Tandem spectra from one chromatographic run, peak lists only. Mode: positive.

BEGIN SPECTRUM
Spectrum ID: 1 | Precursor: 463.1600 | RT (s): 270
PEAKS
275.0076 1351
351.0388 2094
407.1010 10000
463.1633 2678
END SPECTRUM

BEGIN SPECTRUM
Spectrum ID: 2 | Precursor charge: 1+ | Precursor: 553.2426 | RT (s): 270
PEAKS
307.2926 226
309.2505 370
323.2144 222
423.3435 591
439.3745 254
465.2159 1703
466.2177 1184
479.2595 204
493.2810 362
495.2204 10000
534.3672 297
535.4251 892
536.4352 223
END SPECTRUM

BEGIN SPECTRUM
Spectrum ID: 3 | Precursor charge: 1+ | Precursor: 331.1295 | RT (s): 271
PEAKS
83.1084 1011
101.0964 373
175.0525 7197
181.0311 809
227.0967 955
231.0927 4355
271.3267 204
275.0988 10000
301.1798 202
313.2003 909
END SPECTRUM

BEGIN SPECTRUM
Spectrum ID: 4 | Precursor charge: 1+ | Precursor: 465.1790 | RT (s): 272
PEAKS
331.1445 359
377.1023 263
387.1962 6196
409.0941 2522
433.1743 10000
END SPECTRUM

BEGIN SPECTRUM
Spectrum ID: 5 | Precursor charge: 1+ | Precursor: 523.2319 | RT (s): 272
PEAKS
235.1905 267
435.4026 247
463.5631 461
465.3272 10000
479.4084 298
491.5441 384
504.6078 630
505.4861 870
END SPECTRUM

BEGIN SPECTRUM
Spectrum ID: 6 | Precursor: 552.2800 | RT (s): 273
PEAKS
157.1809 382
267.2543 275
371.2091 253
393.2500 360
406.3270 285
422.3090 496
430.9407 370
434.4449 276
463.0516 409
465.1521 10000
465.9959 296
478.3253 294
491.3373 571
492.3945 531
493.4962 657
494.2214 322
510.7355 275
517.3596 267
533.4318 1208
534.3136 1948
535.3450 1248
542.9951 269
END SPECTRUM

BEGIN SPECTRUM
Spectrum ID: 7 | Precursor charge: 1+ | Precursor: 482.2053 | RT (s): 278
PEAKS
123.1223 626
181.0987 453
281.1634 486
294.3095 491
295.2357 446
297.1899 753
309.2557 661
323.0097 530
351.1713 503
352.1611 770
365.1526 508
367.1646 675
393.2948 494
421.2694 1208
422.2078 836
423.2132 457
424.3247 988
437.3108 592
447.3698 793
463.3169 2642
464.3842 3862
465.2316 10000
END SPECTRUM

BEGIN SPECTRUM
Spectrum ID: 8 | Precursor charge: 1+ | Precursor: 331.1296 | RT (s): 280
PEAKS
83.0511 1086
101.0919 523
174.9947 6646
181.0052 657
227.0322 832
231.0517 3801
275.0457 10000
313.1356 473
END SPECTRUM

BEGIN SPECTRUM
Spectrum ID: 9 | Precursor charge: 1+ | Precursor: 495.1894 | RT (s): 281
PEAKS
195.0411 260
369.2438 1014
439.1434 10000
END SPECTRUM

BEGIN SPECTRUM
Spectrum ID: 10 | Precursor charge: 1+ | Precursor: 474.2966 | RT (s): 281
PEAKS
123.0532 953
137.0802 404
153.1098 486
155.0351 448
169.1779 473
181.1874 382
255.1703 609
344.2339 423
385.1980 551
387.2420 3323
397.3029 879
399.2633 633
411.3487 743
415.3234 390
423.2986 601
429.2696 484
439.2712 2747
455.3436 1824
456.4533 2761
457.2791 10000
465.7655 464
474.2975 1829
END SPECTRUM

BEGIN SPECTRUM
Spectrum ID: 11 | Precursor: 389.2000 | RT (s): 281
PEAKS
233.0820 251
277.0706 374
331.1318 262
332.1337 2991
333.1354 10000
389.1966 4734
END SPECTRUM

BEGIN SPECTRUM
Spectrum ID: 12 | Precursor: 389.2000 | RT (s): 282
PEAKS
331.2068 1215
332.2228 6133
333.1709 10000
END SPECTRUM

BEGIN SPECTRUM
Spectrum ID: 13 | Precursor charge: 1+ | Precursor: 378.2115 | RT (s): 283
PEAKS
93.1241 1315
97.1288 7902
99.1063 8111
109.1184 1834
111.0325 3428
113.0613 4813
115.1076 5272
123.1018 4198
139.1585 1313
141.1189 4085
142.1615 1729
157.1393 6983
159.0647 1502
231.1563 1473
248.2193 4498
280.1864 1216
318.2734 2374
320.2683 1485
343.2824 2129
359.3899 3032
360.2696 9813
361.2646 10000
END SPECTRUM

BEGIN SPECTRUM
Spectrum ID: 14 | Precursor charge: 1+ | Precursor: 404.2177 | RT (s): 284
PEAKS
97.0701 607
99.0392 507
101.0447 318
109.0943 414
113.1033 366
115.1190 411
123.1520 352
139.1115 602
155.0838 318
157.0572 593
169.0904 395
243.0578 464
327.2718 510
329.2267 598
330.1881 651
341.2797 784
344.1878 381
359.2309 710
369.1836 1882
385.2964 884
386.2852 2112
387.2031 10000
END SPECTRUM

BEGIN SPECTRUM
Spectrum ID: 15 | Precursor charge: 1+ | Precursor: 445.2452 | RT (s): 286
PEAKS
183.1575 799
221.1245 775
238.3015 809
269.0912 1384
275.2143 1157
282.1752 805
299.0286 1143
315.2434 1943
341.1937 1098
355.4071 721
371.3969 1017
382.0179 1903
386.6976 775
389.4363 778
401.2302 3472
409.3109 2294
410.3450 1962
411.4372 1007
427.4946 10000
428.3582 8369
429.1508 3787
436.7550 3481
END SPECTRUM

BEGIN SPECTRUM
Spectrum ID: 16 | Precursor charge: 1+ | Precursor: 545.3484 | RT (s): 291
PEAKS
325.2145 816
328.1955 745
341.2769 907
355.2895 992
371.2932 927
413.1761 1014
415.3188 2286
425.2215 984
447.1824 1169
451.3294 712
455.4328 1448
468.2751 860
485.2198 2148
487.2735 1729
499.3323 869
501.4336 906
509.3517 836
510.3757 2339
513.3675 879
526.5200 1725
527.3627 10000
528.2819 5625
END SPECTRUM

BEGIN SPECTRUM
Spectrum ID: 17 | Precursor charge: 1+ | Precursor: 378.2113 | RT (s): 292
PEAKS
85.1219 1117
95.1084 2400
97.0415 5686
99.0250 6279
101.1199 3089
109.1169 1234
113.1292 5540
115.1295 5170
123.1113 3491
137.1369 1000
139.1812 1134
141.1333 4010
155.1458 1337
157.1092 4812
159.2000 1031
171.1648 1652
195.1569 1175
248.2080 4335
343.2223 1679
359.3662 1974
360.3516 10000
361.2385 7311
END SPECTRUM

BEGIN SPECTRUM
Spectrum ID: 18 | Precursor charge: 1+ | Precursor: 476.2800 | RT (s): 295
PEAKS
98.9799 611
111.0478 441
113.0499 943
123.0557 978
139.0701 437
157.0991 687
169.0852 340
181.1944 364
215.1383 387
232.1782 359
329.2641 427
346.1839 1321
399.2147 675
401.2894 411
416.2130 489
420.3035 467
425.2766 546
440.5380 526
441.2839 1722
457.3387 1530
458.3538 2208
459.2648 10000
END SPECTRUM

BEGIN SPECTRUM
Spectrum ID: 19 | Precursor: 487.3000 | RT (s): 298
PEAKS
319.1087 930
375.1710 10000
431.2338 2520
END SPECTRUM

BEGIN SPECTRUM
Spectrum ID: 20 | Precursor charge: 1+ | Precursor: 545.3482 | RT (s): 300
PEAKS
195.1247 842
283.2147 1031
327.2061 942
355.4014 789
393.1934 837
415.2720 1927
447.2539 1084
449.2790 1061
450.1925 978
455.4401 1077
468.5466 1137
485.1234 2676
486.1972 996
487.4047 1544
499.3902 1240
501.3196 1099
509.4938 1261
510.3195 2228
513.4224 1384
527.2947 9170
528.3034 4631
545.3510 10000
END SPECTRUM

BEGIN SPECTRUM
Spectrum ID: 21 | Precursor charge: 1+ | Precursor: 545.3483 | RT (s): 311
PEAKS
123.0294 1199
195.0758 766
267.2057 691
271.1464 882
283.2000 743
299.1709 718
341.2605 981
415.2803 1956
427.2086 771
449.3689 1661
450.2503 1531
456.9514 984
469.4689 670
485.3253 1925
486.4192 1066
487.1940 1059
499.2910 1533
501.4051 981
509.5704 948
510.4296 1566
527.2928 10000
528.3519 7051
END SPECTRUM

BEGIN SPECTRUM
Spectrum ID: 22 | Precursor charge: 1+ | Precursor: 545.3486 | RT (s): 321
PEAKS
229.7901 258
236.7892 273
239.0493 246
278.0172 512
300.2598 461
322.1452 1040
343.9885 238
365.8274 289
371.0949 289
425.3892 270
433.1584 238
457.4424 225
469.4857 213
485.3920 429
487.2102 376
506.9042 305
507.5373 441
509.8518 369
527.1143 2517
528.1933 1876
536.2358 10000
536.9840 2671
END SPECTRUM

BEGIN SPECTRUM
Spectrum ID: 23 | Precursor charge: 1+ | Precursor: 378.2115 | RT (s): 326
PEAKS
99.0990 6215
101.1101 1860
109.1380 1045
113.0870 4390
115.0566 4337
123.1067 3591
141.1323 3346
157.0964 2270
165.1472 769
231.0964 811
248.2587 3827
262.3242 1854
287.1884 784
311.2183 982
315.2728 893
318.3271 2577
320.2477 878
322.2503 1650
343.2978 1699
359.4355 2823
360.3212 10000
361.2127 6016
END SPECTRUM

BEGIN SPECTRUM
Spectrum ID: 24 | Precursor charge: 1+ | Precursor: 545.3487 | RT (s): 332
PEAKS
211.0613 1804
223.1449 4864
227.2843 1663
237.2042 2131
255.2569 1593
285.2220 1609
367.4150 1795
371.1992 2605
383.3640 2017
415.2759 7190
447.1511 1617
450.4354 1792
478.6777 3044
484.1933 1490
487.3297 5312
499.1778 3727
508.1095 2210
509.3725 3523
510.5029 2755
527.4254 9897
528.4236 10000
537.0263 2157
END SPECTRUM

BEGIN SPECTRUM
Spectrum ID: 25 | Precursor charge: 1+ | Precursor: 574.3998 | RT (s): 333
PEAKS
123.1563 545
137.0671 607
169.1510 484
253.1565 485
401.2652 744
444.3563 744
453.3215 573
497.3568 1288
499.3242 788
514.2768 525
516.4713 486
521.3560 721
527.1782 900
528.2835 634
529.5201 678
538.3932 657
539.3290 5137
555.4333 1864
556.5844 5186
557.3829 10000
565.2427 6548
566.0306 1238
END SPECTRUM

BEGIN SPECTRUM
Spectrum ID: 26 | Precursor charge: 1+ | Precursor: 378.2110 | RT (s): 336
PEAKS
95.1074 1919
97.1087 5094
101.0612 3974
111.1381 2850
113.0127 2677
115.0788 4369
123.1170 2384
125.1293 1404
137.1719 1926
141.1392 3251
142.1286 1314
157.0637 3530
248.1918 2779
289.3087 1197
315.2191 1178
318.3024 1753
322.2286 1596
327.3191 1116
343.3132 1510
359.3416 3143
360.2620 10000
361.2539 7610
END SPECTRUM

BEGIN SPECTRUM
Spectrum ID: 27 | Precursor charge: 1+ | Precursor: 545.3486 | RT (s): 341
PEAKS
253.2316 672
272.3150 6924
273.2968 10000
277.1946 717
299.2489 744
357.2836 1533
372.0722 703
373.1584 734
384.2554 685
389.4708 687
399.2836 753
415.3094 1646
443.3381 734
457.0707 1531
481.2433 695
487.3448 1648
499.4459 807
500.4632 1102
509.4996 1333
510.4191 1388
527.4011 6113
528.4232 1368
END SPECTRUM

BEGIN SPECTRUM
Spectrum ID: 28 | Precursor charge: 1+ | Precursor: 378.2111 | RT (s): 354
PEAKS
85.0503 1778
97.0957 4802
99.0579 5840
101.1147 2993
109.1391 2438
111.1072 2634
113.0628 4317
115.1531 4001
123.0510 3746
137.0849 1379
141.0643 3220
157.1977 5135
248.1315 5228
315.3285 1487
318.2912 2052
320.2720 1252
322.3274 1394
332.3853 1690
343.2340 1205
359.4214 2692
360.2851 10000
361.1982 5466
END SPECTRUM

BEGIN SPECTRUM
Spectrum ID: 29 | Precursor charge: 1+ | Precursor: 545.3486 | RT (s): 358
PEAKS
184.1092 2076
283.2028 1780
300.1021 1531
341.2174 1588
344.9479 1714
373.2951 1717
393.0750 1584
415.3675 2350
457.3633 1569
468.3672 1536
483.3438 1614
484.9385 2944
485.7757 2149
487.2828 4109
492.2987 1750
499.2623 2561
501.7147 2367
509.3757 3917
510.3643 3467
526.4483 8086
527.4647 10000
528.3248 6767
END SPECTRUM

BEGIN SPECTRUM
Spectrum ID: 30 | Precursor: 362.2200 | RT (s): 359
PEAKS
95.1292 424
97.0609 1241
99.1266 1631
101.1410 1304
111.1251 626
112.9930 1515
115.1260 740
121.1238 454
139.0445 408
141.0995 332
157.1445 1206
169.1297 332
181.1652 417
232.2350 648
271.2245 449
299.2477 370
302.0053 430
327.2634 1033
334.3038 320
343.2710 811
344.2600 2590
345.1734 10000
END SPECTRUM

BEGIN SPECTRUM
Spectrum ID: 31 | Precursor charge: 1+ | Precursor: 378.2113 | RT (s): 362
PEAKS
95.0834 2751
97.1132 6562
99.0818 8151
101.0827 3333
111.0635 4551
113.0770 4235
115.0545 6445
123.1401 4189
137.1597 1725
141.0984 4990
157.1490 4574
248.1592 4069
262.2644 1605
290.2523 1604
318.3120 2417
320.3191 1875
321.1705 2142
322.1706 2956
342.3741 1702
343.2266 2842
360.3294 10000
361.1896 7624
END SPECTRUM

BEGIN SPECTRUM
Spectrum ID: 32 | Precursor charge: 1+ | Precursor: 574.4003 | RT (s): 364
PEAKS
123.1254 635
139.1530 724
181.1694 968
267.2208 631
277.1536 822
311.2886 801
401.3188 665
444.3061 693
469.4554 652
487.4095 1178
497.4070 1956
498.3411 733
513.5248 634
515.4918 938
516.3957 861
521.3338 744
523.3251 1398
539.4598 5518
555.5631 2475
556.4789 4427
557.3605 10000
565.6568 702
END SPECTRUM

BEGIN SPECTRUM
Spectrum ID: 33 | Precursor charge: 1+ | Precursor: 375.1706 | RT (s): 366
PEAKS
263.0465 4595
319.1089 10000
375.1714 6104
END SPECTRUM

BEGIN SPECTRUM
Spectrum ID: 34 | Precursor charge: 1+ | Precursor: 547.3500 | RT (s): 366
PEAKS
363.3638 1270
377.3218 910
415.1383 1050
417.3418 1661
431.2107 830
433.4058 996
451.3132 1219
452.5144 764
459.5342 1329
470.3824 669
475.1201 697
485.4247 951
487.3877 5376
488.4570 1291
489.2990 1314
501.3679 1290
503.3860 1604
511.2743 1864
512.3637 919
528.6257 2480
529.4783 10000
530.4517 6670
END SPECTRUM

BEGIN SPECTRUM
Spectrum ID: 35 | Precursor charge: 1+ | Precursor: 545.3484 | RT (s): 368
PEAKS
167.1465 1147
210.2642 782
219.1034 788
283.0745 806
325.3388 920
326.2712 1028
337.2835 1074
343.1903 676
355.2820 728
357.4260 811
369.3205 837
397.2903 975
407.4409 1625
455.5316 706
482.5152 799
487.4412 1212
499.2767 1755
509.4117 864
510.4981 2384
526.6845 833
527.6261 10000
528.6802 867
END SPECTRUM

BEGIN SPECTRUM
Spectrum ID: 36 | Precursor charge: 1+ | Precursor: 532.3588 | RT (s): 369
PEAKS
403.2570 254
431.2400 1511
487.2957 6943
515.3304 10000
END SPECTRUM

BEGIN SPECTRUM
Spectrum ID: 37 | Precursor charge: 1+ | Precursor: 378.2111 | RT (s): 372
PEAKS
95.1175 1540
97.1280 3438
99.0117 6538
101.0440 3176
109.1183 1942
111.0807 3064
113.0052 2821
115.0332 4813
123.1238 3908
141.0578 3405
142.1478 2492
153.0745 1455
157.0410 3914
248.1166 3596
318.2800 2403
320.3291 2216
321.1016 1756
322.2652 1554
342.3071 1650
359.3042 5410
360.2188 10000
361.2460 7119
END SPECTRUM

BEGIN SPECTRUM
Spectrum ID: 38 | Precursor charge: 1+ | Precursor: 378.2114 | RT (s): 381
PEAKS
97.0536 3164
99.0367 3814
101.0822 2099
109.0736 826
111.1203 2050
113.0324 2582
115.1214 4311
123.0617 4193
141.0476 2309
142.1612 1116
155.1083 757
157.0350 2664
248.1408 2582
287.1233 757
290.2584 762
318.1836 1536
342.2463 1662
343.2729 1825
346.2363 820
359.3522 2445
360.2779 10000
361.2316 3955
END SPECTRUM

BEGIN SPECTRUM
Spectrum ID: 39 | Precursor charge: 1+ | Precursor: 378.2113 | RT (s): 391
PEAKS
85.1198 1626
95.0581 2658
97.1056 4982
99.0516 7695
101.0950 2106
109.1184 1752
111.1271 2725
113.1053 5055
115.0861 5865
123.1535 4632
125.1424 1230
137.0345 1468
141.1417 4194
155.1884 1187
157.0926 5434
195.2358 1769
248.2104 4871
318.3179 2778
343.2359 2690
359.4379 3619
360.3124 10000
361.2389 5880
END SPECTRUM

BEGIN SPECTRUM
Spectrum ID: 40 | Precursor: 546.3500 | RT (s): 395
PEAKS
103.0381 237
104.1068 313
184.0730 10000
185.0766 3320
186.0773 2155
528.3389 302
END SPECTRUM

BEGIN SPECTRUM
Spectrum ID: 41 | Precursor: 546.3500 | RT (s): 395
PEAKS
184.0548 10000
185.0216 3228
186.0346 1127
526.5920 391
527.3825 8594
528.3752 6875
529.3829 1238
END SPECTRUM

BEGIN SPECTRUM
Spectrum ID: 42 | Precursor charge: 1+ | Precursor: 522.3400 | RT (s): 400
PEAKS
104.1067 333
184.0730 10000
185.0765 3867
186.0773 2668
504.3321 361
END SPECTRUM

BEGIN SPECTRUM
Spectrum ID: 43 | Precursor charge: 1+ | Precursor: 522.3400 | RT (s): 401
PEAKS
184.1012 9238
185.0903 3794
186.0741 2209
502.4443 284
503.4651 3687
504.4116 10000
505.1616 327
END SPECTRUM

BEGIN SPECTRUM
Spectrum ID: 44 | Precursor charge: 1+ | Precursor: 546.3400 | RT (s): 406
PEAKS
104.1066 3835
105.1099 1047
124.9996 239
184.0730 10000
185.0766 2888
186.0772 1035
527.3319 829
528.3346 563
546.3439 948
END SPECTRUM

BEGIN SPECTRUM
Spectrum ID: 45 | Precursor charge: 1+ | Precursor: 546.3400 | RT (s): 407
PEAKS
184.0704 2278
185.0595 663
527.3713 10000
528.3306 2300
END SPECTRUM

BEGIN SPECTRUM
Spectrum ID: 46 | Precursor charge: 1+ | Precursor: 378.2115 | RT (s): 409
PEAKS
95.1224 1102
99.0525 5646
101.0865 3079
113.1294 2791
115.1429 3081
123.0513 3519
137.1586 934
139.1819 959
141.0613 2502
157.2046 2629
159.1343 881
171.0616 1663
179.2259 778
248.1381 3365
290.3418 970
295.1992 703
318.3068 1785
333.2380 891
342.3473 1305
343.2614 1247
360.3657 10000
361.3431 8610
END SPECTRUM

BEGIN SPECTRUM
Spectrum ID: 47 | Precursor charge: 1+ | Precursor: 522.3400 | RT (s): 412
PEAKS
184.0486 3577
185.0936 1156
186.0728 581
502.4171 455
503.4225 8921
504.3984 10000
END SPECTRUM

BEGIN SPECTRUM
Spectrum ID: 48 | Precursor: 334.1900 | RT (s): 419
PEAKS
96.9919 1609
101.0438 2304
109.0732 952
113.0785 2191
115.1124 2263
123.0645 597
131.0313 1104
139.1187 542
149.0077 1433
151.1705 493
157.0695 1583
167.0848 1061
171.1110 1914
187.1400 513
215.1369 1516
257.2259 528
267.2607 519
274.2271 770
278.1986 519
299.1065 1222
316.1775 5764
317.1707 10000
END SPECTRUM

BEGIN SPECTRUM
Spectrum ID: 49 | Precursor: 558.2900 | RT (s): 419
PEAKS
104.1066 10000
133.0856 409
162.9551 224
201.1116 319
283.2623 443
319.1932 831
443.1870 500
455.1861 342
499.2206 7983
502.2593 1106
558.2888 5649
END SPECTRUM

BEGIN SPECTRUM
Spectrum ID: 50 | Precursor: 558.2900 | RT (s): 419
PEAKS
201.1640 215
282.0179 310
283.3235 403
371.2229 587
372.2682 823
373.3087 302
428.2652 234
443.3075 209
481.5078 319
495.3950 245
497.1490 622
498.3710 216
499.2715 10000
500.3176 246
502.2705 952
506.7426 522
521.5332 434
523.3356 732
539.4866 1344
540.4608 3447
541.3547 3586
550.0111 452
END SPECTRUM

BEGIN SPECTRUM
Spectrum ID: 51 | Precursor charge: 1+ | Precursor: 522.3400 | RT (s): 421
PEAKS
104.1066 4495
105.1099 1406
167.9791 289
184.0730 10000
185.0766 4333
186.0774 2573
339.2803 211
457.4008 257
458.4063 714
461.2035 1164
468.3914 315
485.3989 243
486.4006 343
504.3343 1163
504.4098 335
522.3472 2451
END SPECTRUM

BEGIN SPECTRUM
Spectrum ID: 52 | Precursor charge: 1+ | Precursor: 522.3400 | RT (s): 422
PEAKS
184.0947 1625
185.1154 559
186.1437 478
457.5077 385
458.5124 306
461.2619 981
467.4725 214
468.5089 342
485.4987 572
486.4995 752
502.5190 269
503.5017 2198
504.4299 10000
505.4195 269
END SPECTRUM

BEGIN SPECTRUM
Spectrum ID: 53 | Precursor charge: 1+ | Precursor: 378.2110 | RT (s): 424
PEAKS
85.0783 1151
97.1218 3194
99.0413 4967
101.0888 1748
109.0924 1016
113.0942 3446
115.0518 4323
123.0761 2094
141.1515 2823
151.1576 1183
157.1041 2888
195.0455 1776
231.0691 1806
248.2055 3382
275.2445 897
289.3060 1167
318.2448 1483
342.3321 1863
343.2123 1862
359.3261 4087
360.3330 10000
361.1929 6432
END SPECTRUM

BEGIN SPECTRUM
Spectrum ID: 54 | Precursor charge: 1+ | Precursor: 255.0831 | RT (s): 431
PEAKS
111.9184 318
113.0793 378
123.1222 531
137.1362 421
141.1728 619
145.0930 348
151.1362 349
153.1900 450
167.1600 1091
169.1724 387
171.1792 544
177.0123 505
179.1801 327
181.1708 674
191.1448 1149
193.1536 442
195.1345 5480
197.1339 609
209.1609 2550
213.1129 4324
219.2029 2711
237.1739 10000
END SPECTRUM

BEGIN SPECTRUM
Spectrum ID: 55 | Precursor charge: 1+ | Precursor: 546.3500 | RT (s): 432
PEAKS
184.1151 4949
528.4069 10000
529.3951 1042
END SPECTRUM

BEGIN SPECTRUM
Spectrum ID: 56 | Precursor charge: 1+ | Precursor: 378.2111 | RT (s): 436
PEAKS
95.1127 1691
99.0821 4010
101.0360 1488
111.1407 2063
113.0934 4272
115.1153 3770
123.1468 3221
137.1708 1615
141.1515 1804
157.0864 3795
195.2101 1191
248.2122 3042
287.3021 936
301.3441 1190
318.2893 1541
332.3956 1310
334.0660 1042
342.3921 1278
343.2479 1183
359.4079 3037
360.3069 10000
361.2628 7061
END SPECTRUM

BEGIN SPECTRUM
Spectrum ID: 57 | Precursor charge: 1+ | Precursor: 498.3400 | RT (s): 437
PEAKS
104.1065 536
184.0729 10000
185.0766 4026
186.0772 3142
480.3383 376
498.3396 213
END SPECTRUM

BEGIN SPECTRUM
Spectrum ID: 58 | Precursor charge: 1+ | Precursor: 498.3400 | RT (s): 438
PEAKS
184.0745 10000
185.0723 3655
186.0768 1558
479.4430 8467
480.3935 6880
481.3261 204
END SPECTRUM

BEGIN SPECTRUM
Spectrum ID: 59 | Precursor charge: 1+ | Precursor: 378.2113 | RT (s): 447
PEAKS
97.1357 2233
99.0807 3881
101.1268 2116
111.0867 1612
113.0690 2691
115.1553 2720
123.1588 2424
137.1790 930
141.1510 2147
157.0993 2285
171.1027 1424
222.2205 755
231.1069 1039
248.2068 3584
289.3468 1213
318.3184 2027
322.2238 1625
342.3611 1174
343.3177 3317
359.3456 1848
360.3268 10000
361.2751 7817
END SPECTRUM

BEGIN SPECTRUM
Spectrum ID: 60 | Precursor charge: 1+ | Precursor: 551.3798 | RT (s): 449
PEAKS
146.9817 9478
346.3329 5713
368.3145 576
492.3069 10000
551.3810 2029
END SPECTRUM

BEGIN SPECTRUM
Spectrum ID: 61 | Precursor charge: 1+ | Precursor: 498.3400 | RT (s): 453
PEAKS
104.1066 3848
105.1098 1157
184.0730 10000
185.0766 3384
186.0773 1698
479.3311 421
480.3330 485
498.3450 844
END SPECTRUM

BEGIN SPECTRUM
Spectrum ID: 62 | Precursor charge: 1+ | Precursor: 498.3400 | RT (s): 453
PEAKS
104.1436 567
184.1394 2384
185.0903 732
479.3963 10000
480.3233 1421
END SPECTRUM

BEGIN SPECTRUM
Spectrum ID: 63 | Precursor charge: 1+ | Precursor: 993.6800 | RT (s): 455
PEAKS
104.1067 6255
105.1099 1157
124.9996 210
184.0731 10000
185.0767 1990
186.0774 661
258.1098 277
478.3287 783
479.3317 1168
480.3344 707
496.3394 4292
497.3426 6157
498.3447 4265
END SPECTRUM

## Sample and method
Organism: Homo sapiens
Mass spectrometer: LTQ Velos ETD
Method: LC-MS/MS lipidomics, positive mode
Material: blood plasma
Data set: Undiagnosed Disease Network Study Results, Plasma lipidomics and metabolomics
